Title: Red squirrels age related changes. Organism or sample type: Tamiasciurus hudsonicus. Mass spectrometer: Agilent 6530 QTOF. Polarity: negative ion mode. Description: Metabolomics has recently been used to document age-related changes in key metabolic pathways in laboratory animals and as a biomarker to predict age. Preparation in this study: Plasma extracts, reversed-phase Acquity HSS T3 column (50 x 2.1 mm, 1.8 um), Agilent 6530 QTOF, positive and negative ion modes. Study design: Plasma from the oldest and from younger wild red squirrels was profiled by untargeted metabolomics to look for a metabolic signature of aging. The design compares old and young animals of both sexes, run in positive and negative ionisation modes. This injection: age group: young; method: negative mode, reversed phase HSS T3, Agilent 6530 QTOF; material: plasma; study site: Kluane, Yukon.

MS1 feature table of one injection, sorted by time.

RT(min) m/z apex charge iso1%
6.00 215.032 1.2e3 - -
6.01 327.144 1.4e3 - -
6.11 333.191 1.6e3 - -
6.29 164.931 1.5e3 - -
6.32 333.190 1.7e3 - -
6.33 199.057 1.2e3 - -
6.35 343.088 1.2e3 - -
6.38 242.943 1.5e3 - -
6.38 207.050 1.2e3 - -
6.41 457.171 2.1e3 - -
6.43 299.072 2.3e3 - -
6.44 267.055 1.2e3 - -
6.49 429.118 2.5e3 - -
6.50 397.106 3.7e3 1 19
6.51 419.090 1.4e3 - -
6.55 199.058 1.5e3 - -
6.59 179.055 1.2e3 - -
6.61 249.088 3.9e3 - -
6.66 165.055 6.5e3 1 12
6.70 317.116 1.3e3 - -
6.71 827.276 1.7e3 1 37
6.72 781.269 1.5e3 - -
6.73 413.122 3.4e3 1 26
6.74 381.112 4.2e3 1 28
6.74 403.092 1.8e3 1 25
6.74 239.143 1.4e3 1 28
6.75 283.134 4.4e3 1 20
6.75 381.110 3.7e3 1 31
6.78 235.925 1.2e3 - -
6.80 241.075 2.1e3 - -
6.81 241.116 2.4e3 - -
6.83 283.084 6.0e3 1 15
6.85 327.145 1.7e3 - -
6.85 317.113 1.3e3 - -
6.91 140.986 3.8e3 - -
6.98 172.097 3.8e3 - -
7.05 163.040 3.2e3 - -
7.10 178.977 2.4e3 - -
7.18 207.050 1.3e3 - -
7.19 343.086 2.2e3 1 21
7.20 199.012 1.2e3 - -
7.21 206.082 1.2e3 - -
7.22 317.115 1.5e3 - -
7.22 345.101 1.4e3 - -
7.23 233.042 1.5e3 - -
7.25 211.061 1.6e3 - -
7.25 242.945 1.2e3 - -
7.28 327.144 2.2e3 1 19
7.33 240.086 1.3e3 - -
7.35 435.130 3.1e3 1 24
7.41 982.991 2.5e3 - -
7.41 955.972 7.4e3 1 25
7.43 315.100 1.6e3 - -
7.48 201.112 1.3e3 - -
7.51 179.042 1.7e3 - -
7.52 342.147 1.6e3 - -
7.52 299.150 1.4e3 - -
7.54 164.836 1.2e3 - -
7.55 413.122 5.3e3 1 25
7.56 403.093 2.6e3 1 27
7.56 435.105 1.3e3 - -
7.57 204.066 7.2e3 - -
7.59 317.114 2.0e3 - -
7.59 207.051 1.2e3 - -
7.60 327.145 4.6e3 1 16
7.63 208.061 1.4e3 - -
7.65 222.990 1.6e3 - -
7.65 233.022 1.4e3 - -
7.65 250.009 1.2e3 - -
7.66 353.055 1.2e3 - -
7.67 233.019 1.5e3 - -
7.74 421.137 1.9e3 1 19
7.75 375.130 1.2e3 - -
7.82 144.045 2.0e3 - -
7.82 181.017 1.3e3 - -
7.87 206.081 7.5e3 - -
7.88 186.113 1.7e3 - -
7.91 143.070 1.2e3 - -
7.92 172.097 1.3e3 - -
7.93 224.056 1.2e3 - -
7.96 242.944 1.6e3 - -
8.01 363.072 1.6e3 - -
8.02 306.138 3.2e3 1 21
8.06 197.026 1.2e3 - -
8.07 377.136 2.0e3 - -
8.08 445.206 1.6e3 1 33
8.09 196.025 4.3e3 - -
8.15 102.957 2.0e3 - -
8.16 299.105 1.2e3 - -
8.21 190.928 1.4e3 - -
8.21 345.103 1.4e3 - -
8.23 205.839 2.6e3 - -
8.24 174.956 6.2e3 - -
8.26 180.973 2.2e3 - -
8.31 361.096 2.9e3 - -
8.31 207.836 2.4e3 - -
8.35 91.056 2.2e3 - -
8.36 203.032 1.7e3 - -
8.36 295.885 1.4e3 - -
8.36 297.882 1.2e3 - -
8.37 135.045 2.5e3 - -
8.39 333.101 1.2e3 - -
8.41 202.108 4.1e3 1 16
8.41 222.002 1.6e3 - -
8.42 194.982 2.3e3 - -
8.42 297.038 2.9e3 - -
8.43 205.012 1.2e3 - -
8.46 195.063 2.5e3 - -
8.55 207.051 1.3e3 - -
8.57 171.066 2.3e3 - -
8.57 164.927 2.0e3 - -
8.57 174.056 1.4e3 - -
8.58 242.944 1.6e3 - -
8.59 207.931 1.4e3 - -
8.61 471.077 2.6e3 - -
8.62 481.110 4.4e3 1 24
8.62 405.092 4.3e3 - -
8.62 404.098 2.5e3 - -
8.62 543.082 1.3e3 - -
8.62 783.181 1.3e3 - -
8.62 415.126 1.6e3 1 22
8.62 565.987 1.5e3 - -
8.62 479.113 1.3e3 - -
8.62 476.095 1.3e3 1 33
8.62 843.217 1.2e3 - -
8.63 776.231 1.9e3 - -
8.63 831.229 1.3e3 - -
8.63 197.807 1.3e3 - -
8.63 195.811 1.2e3 - -
8.64 819.143 4.3e3 - -
8.64 791.199 1.4e3 - -
8.64 821.142 1.2e3 - -
8.65 445.062 1.4e3 - -
8.66 391.140 4.6e3 1 24
8.66 221.133 3.4e3 - -
8.66 283.134 2.7e3 1 21
8.66 443.107 1.9e3 1 21
8.66 347.308 1.7e3 - -
8.66 755.247 1.5e3 1 51
8.66 894.313 1.2e3 2 107
8.67 693.626 5.8e3 - -
8.67 143.087 5.2e3 1 13
8.67 473.007 2.4e3 - -
8.67 729.234 1.6e3 1 58
8.67 506.980 4.0e3 - -
8.67 820.139 2.5e3 - -
8.67 408.129 2.1e3 - -
8.68 779.248 1.5e3 - -
8.68 521.239 1.5e3 - -
8.68 439.160 1.3e3 1 26
8.68 503.985 1.2e3 - -
8.69 817.145 6.0e3 - -
8.69 775.228 3.3e3 - -
8.70 175.097 1.7e3 - -
8.71 771.216 2.2e3 - -
8.71 491.064 1.5e3 - -
8.71 783.191 1.5e3 - -
8.71 567.984 1.4e3 - -
8.71 413.304 1.2e3 - -
8.72 475.092 4.4e3 - -
8.72 781.220 4.3e3 - -
8.72 441.125 1.5e3 - -
8.72 465.070 1.3e3 - -
8.72 543.082 1.2e3 - -
8.72 471.009 3.3e3 1 31
8.72 471.077 2.9e3 1 23
8.73 481.109 4.1e3 - -
8.77 204.066 1.6e3 - -
8.90 217.108 1.7e3 - -
8.91 236.093 3.7e3 1 19
8.92 143.071 2.1e3 - -
8.92 359.125 2.1e3 - -
8.97 313.086 5.8e3 1 21
8.98 277.106 1.8e3 - -
8.99 257.819 2.3e3 - -
9.02 439.159 2.2e3 1 28
9.02 465.123 1.2e3 - -
9.07 483.124 3.1e3 1 24
9.07 159.102 2.1e3 - -
9.07 473.091 2.7e3 1 23
9.07 477.106 2.6e3 1 27
9.07 473.023 2.2e3 1 26
9.07 393.156 1.7e3 - -
9.08 507.993 1.9e3 1 22
9.08 348.318 1.6e3 - -
9.08 775.249 1.4e3 1 44
9.09 481.123 1.6e3 - -
9.18 345.114 2.3e3 - -
9.18 419.136 1.3e3 - -
9.21 207.050 1.2e3 - -
9.25 429.177 3.3e3 1 24
9.25 345.121 1.9e3 1 24
9.27 134.866 2.0e3 - -
9.31 361.096 5.5e3 - -
9.31 363.181 1.3e3 - -
9.40 429.212 7.9e3 1 23
9.40 419.135 2.2e3 1 30
9.46 343.086 2.3e3 - -
9.48 349.107 2.2e3 - -
9.48 286.166 1.5e3 - -
9.48 313.130 1.5e3 - -
9.50 345.107 2.2e3 - -
9.56 213.017 1.2e3 - -
9.57 435.130 4.0e3 1 24
9.57 345.129 2.8e3 - -
9.61 333.139 1.4e3 1 24
9.64 181.050 1.4e3 - -
9.67 347.149 1.4e3 - -
9.70 277.107 1.7e3 - -
9.71 175.097 2.0e3 - -
9.72 267.124 2.8e3 1 21
9.75 207.931 1.4e3 - -
9.77 333.137 2.6e3 - -
9.78 189.113 1.7e3 - -
9.81 245.149 1.7e3 - -
9.84 283.154 1.6e3 - -
9.85 317.116 7.2e3 1 18
9.85 327.144 2.7e3 1 24
9.87 217.107 2.3e3 - -
9.98 178.977 2.5e3 - -
9.98 238.073 1.2e3 - -
10.03 343.087 1.4e3 - -
10.07 140.986 3.8e3 - -
10.09 377.090 1.3e3 1 34
10.12 311.113 2.8e3 1 22
10.13 295.119 1.8e3 - -
10.16 299.149 1.3e3 - -
10.18 317.116 4.5e3 1 18
10.18 327.145 5.1e3 1 20
10.18 189.112 1.9e3 - -
10.18 221.946 1.2e3 - -
10.28 248.961 1.2e3 - -
10.28 306.138 1.4e3 - -
10.33 145.087 5.1e3 1 12
10.33 207.052 1.2e3 - -
10.34 248.132 1.4e3 - -
10.36 283.153 1.5e3 - -
10.38 421.151 2.5e3 1 30
10.43 207.931 1.3e3 - -
10.52 295.119 4.6e3 1 17
10.55 242.944 1.6e3 - -
10.57 238.072 1.8e3 - -
10.58 429.213 1.8e3 1 19
10.58 221.946 1.4e3 - -
10.59 345.104 3.9e3 1 15
10.66 203.128 1.4e3 - -
10.68 247.022 4.0e3 - -
10.68 236.993 3.0e3 1 13
10.68 135.045 1.6e3 - -
10.71 473.145 1.2e3 1 40
10.74 207.929 1.4e3 - -
10.78 295.118 1.2e3 - -
10.83 487.305 2.0e3 1 28
10.87 313.129 4.8e3 1 19
10.90 363.182 1.5e3 - -
10.91 429.211 2.5e3 1 24
10.93 343.086 3.9e3 1 17
10.93 267.038 1.2e3 - -
10.95 277.072 1.4e3 - -
10.95 311.963 1.1e3 - -
10.96 245.056 1.5e3 - -
10.96 164.836 1.3e3 - -
10.98 805.983 1.3e3 - -
10.98 982.988 4.3e3 1 17
11.00 445.205 1.3e3 - -
11.04 465.123 5.8e3 1 26
11.12 231.123 1.5e3 - -
11.13 235.925 1.2e3 - -
11.15 178.050 1.6e3 - -
11.15 485.169 1.3e3 - -
11.18 437.148 1.2e3 - -
11.18 259.817 1.2e3 - -
11.21 403.104 6.1e3 1 21
11.23 203.129 4.7e3 1 14
11.23 359.172 1.8e3 - -
11.28 263.128 2.3e3 - -
11.28 171.102 3.5e3 1 12
11.34 413.172 2.4e3 1 26
11.35 423.201 2.9e3 1 28
11.38 327.091 2.2e3 - -
11.40 242.944 1.6e3 - -
11.43 161.045 1.4e3 - -
11.48 277.108 4.7e3 1 12
11.55 207.050 1.2e3 - -
11.56 411.203 2.4e3 - -
11.58 243.123 2.9e3 1 16
11.58 173.118 2.7e3 - -
11.61 199.097 2.4e3 1 13
11.61 445.190 1.2e3 - -
11.63 423.166 3.0e3 1 25
11.68 419.135 1.2e3 - -
11.70 345.155 2.2e3 1 26
11.70 161.045 1.3e3 - -
11.73 243.124 2.3e3 1 19
11.73 327.092 2.2e3 - -
11.74 315.181 1.4e3 - -
11.75 359.172 1.9e3 - -
11.77 277.109 2.3e3 - -
11.78 178.051 1.6e3 - -
11.83 219.847 1.5e3 - -
11.87 283.154 2.3e3 - -
11.88 427.162 1.9e3 - -
11.91 209.835 1.2e3 - -
11.92 421.150 1.5e3 1 29
11.93 159.102 5.0e3 1 13
11.93 345.154 1.3e3 - -
11.95 146.939 1.3e3 - -
12.02 443.191 7.8e3 1 26
12.03 359.127 7.5e3 1 22
12.05 325.130 1.6e3 - -
12.07 389.127 1.6e3 - -
12.08 389.123 1.4e3 - -
12.11 347.150 4.2e3 1 24
12.14 441.177 4.2e3 1 21
12.17 429.209 1.3e3 - -
12.18 207.931 1.7e3 - -
12.18 259.816 1.3e3 - -
12.23 427.174 1.7e3 - -
12.28 157.086 2.3e3 - -
12.29 527.249 1.4e3 1 33
12.31 259.816 1.3e3 - -
12.32 331.129 1.2e3 - -
12.37 279.081 1.7e3 - -
12.38 243.102 2.9e3 - -
12.40 267.848 1.2e3 - -
12.41 221.843 1.5e3 - -
12.43 341.125 1.6e3 - -
12.43 207.933 1.2e3 - -
12.45 213.113 2.3e3 - -
12.45 481.169 1.2e3 - -
12.46 171.102 1.3e3 - -
12.46 214.143 1.2e3 - -
12.48 207.836 4.2e3 - -
12.48 263.127 2.1e3 - -
12.49 263.129 2.0e3 - -
12.49 146.937 1.3e3 - -
12.49 219.849 1.2e3 - -
12.52 423.166 2.1e3 1 30
12.52 235.924 1.2e3 - -
12.57 265.851 1.6e3 - -
12.58 207.052 1.3e3 - -
12.59 355.141 1.8e3 - -
12.59 207.930 1.3e3 - -
12.60 255.822 3.8e3 - -
12.62 427.162 3.6e3 1 31
12.62 345.153 3.3e3 1 26
12.64 171.102 1.3e3 - -
12.67 411.203 5.4e3 1 26
12.69 541.266 1.6e3 1 38
12.70 242.945 1.4e3 - -
12.70 465.123 1.2e3 - -
12.71 427.193 1.3e3 - -
12.76 279.122 1.3e3 - -
12.79 507.224 1.6e3 - -
12.80 345.154 1.4e3 - -
12.83 242.945 1.5e3 - -
12.87 130.950 1.4e3 - -
12.89 125.873 1.2e3 - -
12.91 257.819 3.4e3 - -
12.94 465.124 1.7e3 1 36
12.97 385.170 3.6e3 1 29
12.97 283.154 2.3e3 - -
12.98 265.852 1.3e3 - -
12.99 173.118 2.7e3 - -
13.03 242.945 1.7e3 - -
13.04 179.064 1.2e3 - -
13.04 235.925 1.3e3 - -
13.06 236.096 1.2e3 - -
13.07 441.161 1.6e3 1 31
13.09 423.201 1.3e3 - -
13.14 331.153 2.1e3 - -
13.14 269.840 1.3e3 - -
13.18 201.113 6.6e3 1 14
13.18 385.185 4.0e3 - -
13.18 313.122 1.4e3 1 20
13.19 279.123 1.5e3 - -
13.19 146.942 1.2e3 - -
13.20 209.094 3.5e3 1 15
13.21 537.234 3.9e3 1 41
13.23 134.865 1.7e3 - -
13.24 161.045 1.4e3 - -
13.29 159.102 7.7e3 1 7
13.32 209.834 1.6e3 - -
13.38 134.867 1.7e3 - -
13.41 207.931 1.5e3 - -
13.44 427.165 3.2e3 1 28
13.44 345.104 1.3e3 - -
13.45 441.177 1.3e3 - -
13.45 188.951 1.3e3 - -
13.47 190.936 1.5e3 - -
13.47 248.961 1.3e3 - -
13.48 429.212 2.7e3 1 25
13.49 411.203 2.1e3 - -
13.49 223.099 1.9e3 - -
13.49 269.839 1.3e3 - -
13.54 209.833 1.4e3 - -
13.54 242.945 1.4e3 - -
13.55 267.848 1.2e3 - -
13.56 401.209 3.7e3 - -
13.57 530.279 5.5e3 1 29
